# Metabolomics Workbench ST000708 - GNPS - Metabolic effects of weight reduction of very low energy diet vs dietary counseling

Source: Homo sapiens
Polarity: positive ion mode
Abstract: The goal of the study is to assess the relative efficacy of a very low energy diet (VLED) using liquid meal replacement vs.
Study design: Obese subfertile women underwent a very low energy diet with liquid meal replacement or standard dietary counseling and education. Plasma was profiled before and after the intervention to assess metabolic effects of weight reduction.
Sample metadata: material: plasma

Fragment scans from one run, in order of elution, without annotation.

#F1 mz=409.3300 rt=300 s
[71.088,0.051]|[149.023,1.000]|[150.026,0.621]|[167.029,0.215]|[177.090,0.065]|[293.218,0.098]|[391.009,0.146]|[392.278,0.257]|[392.295,0.487]|[409.332,0.765]

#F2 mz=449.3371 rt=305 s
[59.063,0.534]|[127.083,0.042]|[449.339,1.000]

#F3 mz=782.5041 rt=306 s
[184.073,0.117]|[514.462,0.122]|[617.416,0.036]|[638.449,0.337]|[697.521,1.000]

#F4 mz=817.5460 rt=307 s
[219.173,0.419]|[503.293,0.389]|[526.294,0.196]|[632.324,0.188]|[632.350,0.167]|[688.392,1.000]|[697.535,0.205]|[713.490,0.620]|[744.456,0.437]|[757.534,0.347]

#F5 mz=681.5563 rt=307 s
[468.457,0.011]|[468.480,0.012]|[492.476,0.015]|[498.484,0.164]|[621.306,0.011]|[622.479,0.353]|[664.465,0.014]|[681.549,1.000]

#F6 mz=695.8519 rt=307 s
[475.470,0.512]|[476.495,0.416]|[492.494,0.586]|[493.475,0.674]|[494.483,0.629]|[514.456,0.599]|[515.455,0.533]|[638.446,1.000]|[639.441,0.741]|[665.499,0.529]

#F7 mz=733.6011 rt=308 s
[184.072,0.319]|[675.542,1.000]

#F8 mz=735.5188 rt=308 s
[514.456,0.170]|[624.407,0.081]|[638.443,0.167]|[675.965,0.075]|[677.558,0.123]|[697.521,0.323]|[697.548,0.092]|[705.507,0.348]|[706.019,0.086]|[735.519,1.000]

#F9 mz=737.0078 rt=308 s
[514.460,0.159]|[638.452,0.321]|[639.466,0.094]|[694.508,0.086]|[697.524,0.726]|[698.504,0.054]|[706.008,0.109]|[707.013,0.051]|[707.521,0.049]|[737.008,1.000]

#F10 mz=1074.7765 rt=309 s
[638.443,0.069]|[639.443,0.041]|[697.532,0.471]|[698.524,0.273]|[699.532,0.034]|[724.547,0.064]|[776.462,0.049]|[776.490,0.074]|[777.481,0.047]|[1074.771,1.000]

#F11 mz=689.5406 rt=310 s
[184.071,0.157]|[622.469,0.096]|[622.492,0.074]|[633.356,0.090]|[638.454,0.306]|[638.487,0.090]|[680.544,0.105]|[681.553,0.769]|[682.556,0.097]|[689.545,1.000]

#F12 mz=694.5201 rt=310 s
[280.259,0.021]|[474.454,0.023]|[474.469,0.065]|[474.514,0.025]|[492.476,0.046]|[492.497,0.028]|[579.534,0.396]|[654.404,0.047]|[664.978,0.093]|[694.519,1.000]

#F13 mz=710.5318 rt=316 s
[514.467,0.114]|[540.485,0.103]|[638.446,0.221]|[650.467,0.064]|[651.451,0.067]|[651.488,0.108]|[664.460,0.154]|[697.526,0.638]|[698.535,0.073]|[710.523,1.000]

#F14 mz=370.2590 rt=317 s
[55.059,0.021]|[118.925,0.074]|[136.931,0.033]|[162.946,0.235]|[222.022,0.076]|[262.253,0.064]|[264.274,0.038]|[335.272,0.034]|[361.251,0.213]|[370.255,1.000]

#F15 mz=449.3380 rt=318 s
[59.062,0.464]|[271.123,0.048]|[309.166,0.103]|[419.242,0.481]|[449.335,1.000]

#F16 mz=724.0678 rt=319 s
[540.474,0.460]|[541.479,0.620]|[664.463,0.525]|[665.470,1.000]

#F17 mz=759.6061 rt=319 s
[184.072,0.469]|[185.077,0.034]|[576.527,0.033]|[701.556,1.000]

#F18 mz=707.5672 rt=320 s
[184.072,0.010]|[494.497,0.015]|[500.486,0.021]|[518.495,0.030]|[524.500,0.131]|[648.491,0.238]|[677.983,0.012]|[705.332,0.008]|[707.568,1.000]

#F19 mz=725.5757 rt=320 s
[540.476,0.100]|[541.478,0.155]|[542.483,0.490]|[665.476,0.165]|[666.476,1.000]

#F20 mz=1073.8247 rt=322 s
[540.473,0.075]|[664.450,0.055]|[664.474,0.074]|[699.559,0.099]|[723.542,1.000]|[723.586,0.115]|[723.613,0.048]|[724.530,0.130]|[1011.907,0.068]|[1073.820,0.637]

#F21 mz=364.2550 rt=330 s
[118.922,0.120]|[151.095,0.070]|[162.949,0.336]|[238.114,0.117]|[250.242,0.135]|[263.146,0.277]|[329.257,0.069]|[355.249,0.179]|[355.272,0.107]|[364.254,1.000]

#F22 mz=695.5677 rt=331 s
[482.485,0.029]|[488.485,0.011]|[494.493,0.009]|[506.495,0.013]|[512.500,0.135]|[580.509,0.009]|[580.542,0.065]|[636.496,0.261]|[693.330,0.010]|[695.565,1.000]

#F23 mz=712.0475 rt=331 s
[146.983,0.055]|[528.472,0.577]|[529.479,0.500]|[529.517,0.039]|[652.432,0.077]|[652.471,1.000]|[653.468,0.854]|[710.282,0.042]

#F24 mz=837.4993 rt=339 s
[569.453,0.054]|[577.518,0.159]|[693.444,0.107]|[752.516,0.568]|[837.495,1.000]

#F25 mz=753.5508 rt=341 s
[146.983,0.091]|[184.072,0.200]|[548.480,0.175]|[569.454,0.097]|[570.456,0.803]|[693.444,0.117]|[694.447,1.000]|[751.135,0.047]

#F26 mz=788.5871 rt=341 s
[184.073,0.268]|[730.537,1.000]

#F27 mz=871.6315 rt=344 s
[88.112,0.141]|[184.071,0.105]|[184.079,0.028]|[725.544,0.083]|[756.549,0.085]|[802.509,0.029]|[871.632,1.000]

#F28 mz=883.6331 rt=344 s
[100.113,0.041]|[304.020,0.025]|[604.551,0.025]|[605.523,0.023]|[606.538,0.046]|[720.412,0.027]|[782.593,0.028]|[823.522,0.120]|[823.551,0.058]|[883.626,1.000]

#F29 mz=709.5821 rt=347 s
[184.071,0.011]|[496.503,0.022]|[502.490,0.010]|[526.520,0.129]|[650.509,0.257]|[650.561,0.011]|[707.332,0.009]|[709.580,1.000]

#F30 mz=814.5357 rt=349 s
[184.073,0.109]|[756.551,1.000]|[814.543,0.224]

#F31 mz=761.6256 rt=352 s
[184.074,0.303]|[703.575,1.000]

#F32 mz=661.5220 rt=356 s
[264.267,0.081]|[280.265,0.036]|[502.499,0.456]|[520.508,1.000]|[643.519,0.138]

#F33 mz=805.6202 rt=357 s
[146.981,0.070]|[600.509,0.143]|[621.485,0.115]|[622.488,0.827]|[745.480,0.076]|[746.480,1.000]|[802.978,0.047]

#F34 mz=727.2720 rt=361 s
[184.074,0.198]|[299.249,0.093]|[300.264,0.071]|[544.503,0.531]|[585.499,0.067]|[586.487,0.980]|[667.466,0.078]|[668.466,0.187]|[668.503,1.000]|[668.539,0.090]

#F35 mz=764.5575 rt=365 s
[184.072,0.121]|[339.289,0.015]|[623.503,0.406]|[764.550,1.000]

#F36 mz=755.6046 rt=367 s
[146.981,0.104]|[184.073,1.000]|[550.487,0.151]|[571.464,0.059]|[572.473,0.494]|[695.460,0.063]|[696.465,0.768]

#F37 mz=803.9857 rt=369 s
[146.987,0.063]|[184.075,0.560]|[185.077,0.156]|[621.483,1.000]|[745.449,0.313]|[745.476,0.647]|[745.518,0.104]|[782.551,0.128]|[783.552,0.134]|[784.564,0.080]

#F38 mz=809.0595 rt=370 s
[124.999,0.033]|[184.073,1.000]|[185.075,0.122]|[186.078,0.041]

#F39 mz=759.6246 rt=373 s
[86.098,0.037]|[125.000,0.105]|[184.073,1.000]|[184.962,0.053]|[185.075,0.407]|[497.344,0.036]|[757.153,0.172]

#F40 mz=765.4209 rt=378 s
[579.535,0.134]|[580.537,0.440]|[623.500,0.079]|[624.505,1.000]

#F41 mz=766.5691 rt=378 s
[184.072,0.129]|[579.535,0.018]|[580.535,0.037]|[581.542,0.073]|[623.506,0.012]|[624.509,0.021]|[625.509,0.350]|[758.564,0.024]|[766.567,1.000]

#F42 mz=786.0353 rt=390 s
[125.000,0.045]|[184.073,1.000]|[185.076,0.177]|[783.082,0.036]

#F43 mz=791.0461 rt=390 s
[184.072,0.676]|[478.320,0.075]|[502.317,0.099]|[605.555,0.072]|[606.550,0.081]|[607.533,0.121]|[649.526,0.079]|[650.528,0.205]|[789.066,0.071]|[791.053,1.000]

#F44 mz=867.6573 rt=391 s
[184.072,0.091]|[784.579,1.000]|[809.588,0.160]|[867.646,0.114]

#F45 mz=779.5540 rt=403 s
[478.328,0.081]|[504.343,0.113]|[577.521,0.035]|[596.540,0.041]|[651.426,0.019]|[651.447,0.016]|[720.508,0.016]|[720.535,0.033]|[739.444,0.019]|[779.559,1.000]

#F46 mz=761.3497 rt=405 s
[125.000,0.083]|[184.073,1.000]|[185.075,0.410]|[497.341,0.031]|[759.159,0.166]

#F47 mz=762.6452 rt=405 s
[125.000,0.053]|[184.073,1.000]|[185.076,0.518]|[186.077,0.261]|[760.153,0.134]

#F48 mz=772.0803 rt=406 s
[184.072,1.000]|[185.075,0.063]|[599.500,0.054]|[723.484,0.100]|[724.499,0.064]|[729.483,0.075]|[760.584,0.528]|[761.584,0.503]|[762.586,0.046]|[772.069,0.213]

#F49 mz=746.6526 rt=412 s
[184.073,1.000]|[185.076,0.163]|[603.531,0.034]|[604.537,0.048]|[605.541,0.372]|[744.236,0.038]

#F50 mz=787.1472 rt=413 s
[86.098,0.030]|[125.000,0.077]|[184.073,1.000]|[185.075,0.223]|[785.091,0.101]

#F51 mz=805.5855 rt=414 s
[184.073,0.332]|[185.077,0.145]|[502.329,1.000]|[503.342,0.092]|[506.296,0.092]|[506.335,0.107]|[506.357,0.731]|[603.534,0.338]|[663.443,0.155]|[766.480,0.170]

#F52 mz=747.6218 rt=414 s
[184.073,1.000]|[185.075,0.128]|[604.531,0.182]|[605.552,0.103]|[606.547,0.588]

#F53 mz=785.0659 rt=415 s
[184.072,1.000]|[185.078,0.081]

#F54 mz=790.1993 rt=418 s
[184.073,1.000]|[185.075,0.415]|[186.077,0.370]|[187.079,0.099]|[649.516,0.239]|[747.488,0.127]|[787.090,0.050]|[787.602,0.069]|[788.106,0.055]

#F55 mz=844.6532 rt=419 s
[184.073,0.130]|[786.599,1.000]|[844.646,0.287]

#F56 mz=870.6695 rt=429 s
[184.071,0.140]|[812.616,1.000]|[870.665,0.224]

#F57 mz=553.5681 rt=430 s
[252.268,0.051]|[253.272,0.051]|[264.269,0.468]|[265.272,0.493]|[282.279,0.074]|[283.283,0.071]|[505.518,0.036]|[517.519,0.136]|[535.529,1.000]

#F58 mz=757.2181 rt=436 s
[124.997,0.050]|[184.073,1.000]|[185.074,0.122]|[425.345,0.069]|[726.570,0.060]|[739.615,0.334]|[739.657,0.030]

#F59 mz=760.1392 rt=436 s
[184.073,1.000]|[185.076,0.067]

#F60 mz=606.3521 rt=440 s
[223.052,0.393]|[224.055,0.212]|[271.205,0.311]|[272.209,0.404]|[279.115,1.000]|[280.118,0.805]|[335.177,0.608]|[336.181,0.802]|[494.195,0.196]|[550.256,0.328]

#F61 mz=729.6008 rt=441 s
[294.317,0.046]|[307.296,0.052]|[337.273,0.985]|[338.277,1.000]|[392.293,0.542]|[393.296,0.552]|[460.279,0.062]|[461.282,0.065]|[588.543,0.440]|[711.560,0.079]

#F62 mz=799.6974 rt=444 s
[184.073,1.000]|[185.077,0.035]|[658.585,0.037]|[751.522,0.044]|[781.648,0.033]|[788.617,0.296]|[789.615,0.057]|[797.115,0.033]

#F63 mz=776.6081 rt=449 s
[184.073,1.000]|[185.077,0.219]|[186.077,0.161]|[635.533,0.043]|[733.512,0.195]

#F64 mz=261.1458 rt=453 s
[98.977,1.000]|[99.980,0.327]|[140.008,0.232]|[141.001,0.259]|[158.998,0.659]|[160.035,0.496]|[201.063,0.185]|[219.091,0.065]|[219.109,0.065]|[243.113,0.136]

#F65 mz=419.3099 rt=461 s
[57.073,0.174]|[71.089,0.195]|[127.149,0.325]|[149.022,1.000]|[162.961,0.059]|[167.031,0.089]|[222.020,0.069]|[275.164,0.134]|[377.216,0.179]|[402.248,0.093]

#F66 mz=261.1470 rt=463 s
[98.976,1.000]|[98.987,0.129]|[99.982,0.198]|[140.008,0.200]|[141.009,0.060]|[158.997,0.085]|[159.031,0.214]|[160.039,0.236]|[201.059,0.144]|[201.128,0.072]

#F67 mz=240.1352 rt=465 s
[85.042,0.342]|[114.033,0.085]|[127.086,0.695]|[149.023,0.060]|[156.072,0.061]|[164.074,0.055]|[198.087,0.149]|[198.113,0.052]|[198.128,0.069]|[240.134,1.000]

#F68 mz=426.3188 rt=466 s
[86.114,0.029]|[101.062,0.053]|[162.947,0.154]|[184.070,0.030]|[222.027,0.044]|[222.046,0.035]|[264.271,0.110]|[417.317,0.093]|[417.331,0.055]|[426.318,1.000]

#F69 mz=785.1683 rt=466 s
[184.073,1.000]|[185.077,0.154]|[186.075,0.038]|[264.271,0.102]|[604.602,0.077]|[605.593,0.052]|[605.627,0.052]|[726.511,0.038]|[767.656,0.231]|[767.675,0.036]

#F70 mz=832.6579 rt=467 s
[184.071,0.046]|[612.607,0.059]|[630.616,0.056]|[649.513,0.042]|[670.621,0.024]|[774.624,0.028]|[803.117,0.043]|[803.618,0.024]|[829.963,0.030]|[832.660,1.000]

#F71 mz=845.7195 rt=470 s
[184.073,0.165]|[787.665,1.000]

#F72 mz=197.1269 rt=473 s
[113.036,1.000]|[113.077,0.195]|[113.948,0.276]|[114.948,0.164]|[137.110,0.143]|[141.085,0.351]|[155.080,0.515]|[155.120,0.286]|[155.974,0.295]|[170.075,0.120]

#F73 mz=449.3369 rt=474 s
[59.063,1.000]|[133.102,0.117]|[419.372,0.069]

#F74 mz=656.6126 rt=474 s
[281.019,0.097]|[309.049,0.198]|[334.284,0.033]|[591.378,0.163]|[591.395,0.067]|[620.584,0.163]|[621.432,0.076]|[638.581,0.046]|[638.605,0.455]|[656.622,1.000]

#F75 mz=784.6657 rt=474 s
[184.073,0.435]|[236.236,0.078]|[264.269,0.173]|[586.591,0.091]|[604.601,0.494]|[622.613,0.062]|[766.652,1.000]

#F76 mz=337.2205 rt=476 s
[84.081,0.096]|[109.081,0.036]|[127.085,0.157]|[212.109,0.051]|[236.140,0.696]|[250.229,0.248]|[254.064,0.056]|[254.150,1.000]|[295.136,0.479]|[295.176,0.060]

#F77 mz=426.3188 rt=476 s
[86.099,0.070]|[101.061,0.049]|[162.946,0.154]|[184.077,0.049]|[222.019,0.054]|[262.247,0.078]|[409.274,0.012]|[417.307,0.037]|[417.327,0.049]|[426.316,1.000]

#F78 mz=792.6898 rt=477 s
[184.072,1.000]|[185.076,0.385]|[186.078,0.250]|[262.254,0.158]|[264.266,0.212]|[495.357,0.062]|[607.563,0.058]|[612.619,0.262]|[614.619,0.123]|[733.539,0.065]

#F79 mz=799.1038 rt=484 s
[184.072,0.313]|[264.269,0.301]|[392.292,0.110]|[618.599,0.126]|[618.622,0.305]|[619.598,0.110]|[619.633,0.218]|[780.673,1.000]|[781.670,0.557]|[799.110,0.202]

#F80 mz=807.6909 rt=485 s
[184.074,0.014]|[594.611,0.008]|[624.492,0.010]|[624.567,0.011]|[624.624,0.073]|[748.504,0.016]|[748.543,0.011]|[748.618,0.213]|[807.692,1.000]

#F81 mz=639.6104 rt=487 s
[337.273,0.085]|[338.277,0.087]|[339.290,0.178]|[340.293,0.213]|[341.306,0.090]|[342.308,0.111]|[604.539,1.000]|[622.550,0.055]

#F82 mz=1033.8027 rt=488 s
[413.265,0.318]|[643.527,1.000]|[1033.802,0.221]

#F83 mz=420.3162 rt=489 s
[107.049,0.073]|[162.945,0.101]|[264.265,0.099]|[313.008,0.100]|[321.206,0.076]|[325.044,0.135]|[355.081,0.071]|[385.345,0.161]|[411.318,0.372]|[420.319,1.000]

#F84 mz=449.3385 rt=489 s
[59.064,0.471]|[184.065,0.044]|[350.342,0.114]|[420.308,0.050]|[449.336,1.000]

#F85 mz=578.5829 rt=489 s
[266.282,0.224]|[268.316,0.020]|[284.300,0.038]|[312.321,0.055]|[312.340,0.039]|[518.463,0.021]|[560.545,0.014]|[560.577,0.243]|[560.613,0.022]|[578.584,1.000]

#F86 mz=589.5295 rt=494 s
[59.062,0.255]|[221.120,0.079]|[589.535,1.000]

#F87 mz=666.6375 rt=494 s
[264.272,0.027]|[300.292,0.029]|[311.295,0.034]|[337.275,0.108]|[369.338,0.111]|[630.618,0.037]|[631.568,0.178]|[648.631,0.249]|[649.560,0.042]|[666.631,1.000]

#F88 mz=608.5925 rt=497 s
[236.237,0.332]|[250.255,0.074]|[254.248,0.054]|[572.579,0.103]|[590.586,1.000]|[608.597,0.233]

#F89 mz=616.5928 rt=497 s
[250.253,0.191]|[262.255,0.171]|[264.264,0.029]|[313.272,0.101]|[314.279,0.042]|[342.307,0.039]|[581.543,0.149]|[598.597,0.119]|[599.446,0.040]|[616.601,1.000]

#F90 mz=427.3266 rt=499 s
[162.946,0.149]|[185.113,0.044]|[222.020,0.084]|[264.266,0.079]|[264.275,0.140]|[410.250,0.098]|[412.317,0.044]|[418.316,0.198]|[418.355,0.044]|[427.329,1.000]

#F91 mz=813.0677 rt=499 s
[184.073,0.068]|[264.268,0.282]|[282.278,0.035]|[602.618,0.031]|[614.618,0.119]|[632.635,0.412]|[633.637,0.040]|[650.640,0.046]|[794.682,1.000]|[795.689,0.070]

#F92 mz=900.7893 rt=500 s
[86.097,0.021]|[184.074,0.032]|[603.460,0.019]|[717.615,0.053]|[829.707,0.019]|[840.688,0.048]|[841.605,0.199]|[883.703,0.017]|[897.846,0.027]|[900.789,1.000]

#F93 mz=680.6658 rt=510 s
[263.235,0.071]|[381.299,0.146]|[383.315,0.986]|[407.315,1.000]|[409.334,0.125]|[435.346,0.190]|[547.475,0.173]|[575.502,0.965]|[663.447,0.083]|[663.551,0.046]

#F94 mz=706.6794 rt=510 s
[409.328,0.346]|[411.345,0.192]|[463.372,0.215]|[489.389,0.151]|[491.424,0.123]|[517.426,0.271]|[545.479,0.119]|[605.614,0.164]|[671.575,0.121]|[706.675,1.000]

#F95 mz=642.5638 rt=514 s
[341.275,0.077]|[342.302,0.061]|[343.307,0.075]|[369.304,0.406]|[383.312,0.269]|[397.330,0.174]|[509.461,0.078]|[537.491,0.214]|[607.560,0.474]|[642.570,1.000]

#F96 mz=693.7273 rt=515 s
[88.113,0.232]|[396.350,0.031]|[606.596,0.032]|[606.622,0.065]|[630.626,0.042]|[648.628,0.052]|[658.575,0.142]|[658.598,0.059]|[676.590,0.037]|[693.722,1.000]

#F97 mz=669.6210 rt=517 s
[282.278,0.061]|[283.283,0.059]|[301.292,0.047]|[370.301,0.053]|[370.341,0.069]|[410.336,0.052]|[564.498,0.070]|[633.638,0.123]|[634.581,0.243]|[651.648,1.000]

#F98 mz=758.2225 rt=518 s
[147.066,0.024]|[184.073,0.342]|[221.084,0.022]|[281.051,0.143]|[341.017,0.066]|[355.071,0.073]|[415.039,0.047]|[429.090,0.066]|[503.109,0.108]|[758.221,1.000]

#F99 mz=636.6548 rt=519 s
[252.268,0.040]|[264.268,0.433]|[282.279,0.066]|[600.608,0.118]|[618.618,1.000]

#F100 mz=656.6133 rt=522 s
[155.143,0.032]|[383.315,0.485]|[411.347,0.699]|[439.379,0.959]|[467.411,1.000]|[495.441,0.181]|[551.505,0.039]

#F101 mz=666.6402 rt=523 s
[264.271,0.178]|[339.288,0.096]|[367.330,0.088]|[369.342,0.045]|[607.577,0.062]|[630.625,0.179]|[631.517,0.048]|[631.564,0.334]|[648.634,0.714]|[666.638,1.000]

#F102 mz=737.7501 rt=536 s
[88.113,0.239]|[264.269,0.025]|[439.368,0.008]|[579.530,0.010]|[614.625,0.010]|[632.630,0.144]|[650.647,0.065]|[702.571,0.031]|[735.406,0.009]|[737.745,1.000]

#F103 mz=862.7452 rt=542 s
[549.483,0.120]|[565.479,0.128]|[571.470,0.101]|[573.489,0.083]|[575.504,0.149]|[589.478,0.127]|[780.550,0.071]|[827.709,0.455]|[845.708,0.090]|[862.741,1.000]

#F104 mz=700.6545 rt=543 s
[580.530,0.082]|[602.478,0.025]|[602.531,0.039]|[686.615,0.024]|[686.635,0.021]|[686.660,0.016]|[700.659,1.000]

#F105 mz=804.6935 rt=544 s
[184.074,0.097]|[413.264,0.107]|[414.275,0.110]|[493.426,0.051]|[521.461,0.025]|[575.505,0.064]|[621.500,0.039]|[745.474,0.034]|[787.629,0.027]|[804.687,1.000]

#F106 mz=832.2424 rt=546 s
[184.069,0.027]|[221.083,0.049]|[281.048,0.082]|[355.069,0.197]|[415.040,0.025]|[429.089,0.072]|[577.514,0.030]|[649.528,0.067]|[773.523,0.057]|[832.238,1.000]

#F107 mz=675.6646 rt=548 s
[360.352,0.206]|[640.629,1.000]|[675.662,0.159]

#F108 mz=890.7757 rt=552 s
[573.487,0.152]|[575.502,0.170]|[577.512,0.061]|[599.502,0.185]|[601.521,0.103]|[855.735,1.000]|[873.753,0.062]|[890.775,0.771]

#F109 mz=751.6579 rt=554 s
[59.064,0.067]|[88.112,0.034]|[477.371,0.025]|[478.373,0.022]|[550.498,0.029]|[552.509,0.183]|[552.542,0.029]|[682.639,0.032]|[716.603,0.042]|[751.651,1.000]

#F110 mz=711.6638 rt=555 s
[410.334,0.166]|[411.345,0.711]|[412.351,0.947]|[437.363,0.511]|[438.365,1.000]|[466.396,0.144]|[550.493,0.150]|[577.519,0.156]|[578.520,0.925]|[606.556,0.208]

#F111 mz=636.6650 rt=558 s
[268.299,0.225]|[286.311,0.027]|[368.387,0.079]|[618.651,0.303]|[636.666,1.000]

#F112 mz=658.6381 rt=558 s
[360.352,0.166]|[640.627,1.000]|[658.647,0.894]

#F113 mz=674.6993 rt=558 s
[359.346,0.132]|[639.623,1.000]

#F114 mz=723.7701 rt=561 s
[59.064,0.065]|[88.113,0.271]|[424.384,0.075]|[607.408,0.067]|[608.578,0.078]|[636.660,0.114]|[663.446,0.153]|[688.632,0.312]|[706.642,0.063]|[723.772,1.000]

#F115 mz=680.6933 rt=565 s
[295.228,0.106]|[368.401,0.074]|[369.350,0.812]|[551.325,0.090]|[607.388,0.068]|[645.616,0.098]|[662.677,0.913]|[663.456,0.365]|[663.564,0.083]|[680.691,1.000]

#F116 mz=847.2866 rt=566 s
[207.039,0.038]|[221.083,0.115]|[222.084,0.082]|[282.049,0.071]|[295.102,0.083]|[296.111,0.049]|[369.116,0.123]|[370.124,0.041]|[760.591,0.056]|[847.297,1.000]

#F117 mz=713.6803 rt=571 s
[411.345,0.118]|[412.350,0.131]|[439.376,0.646]|[440.382,1.000]|[467.411,0.162]|[468.413,0.316]|[496.445,0.128]|[524.474,0.265]|[551.502,0.105]|[552.507,0.531]

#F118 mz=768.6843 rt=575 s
[468.408,0.080]|[469.426,0.057]|[470.419,0.103]|[493.422,0.080]|[494.420,0.072]|[495.422,0.065]|[577.512,0.055]|[578.516,0.075]|[579.519,0.065]|[768.691,1.000]
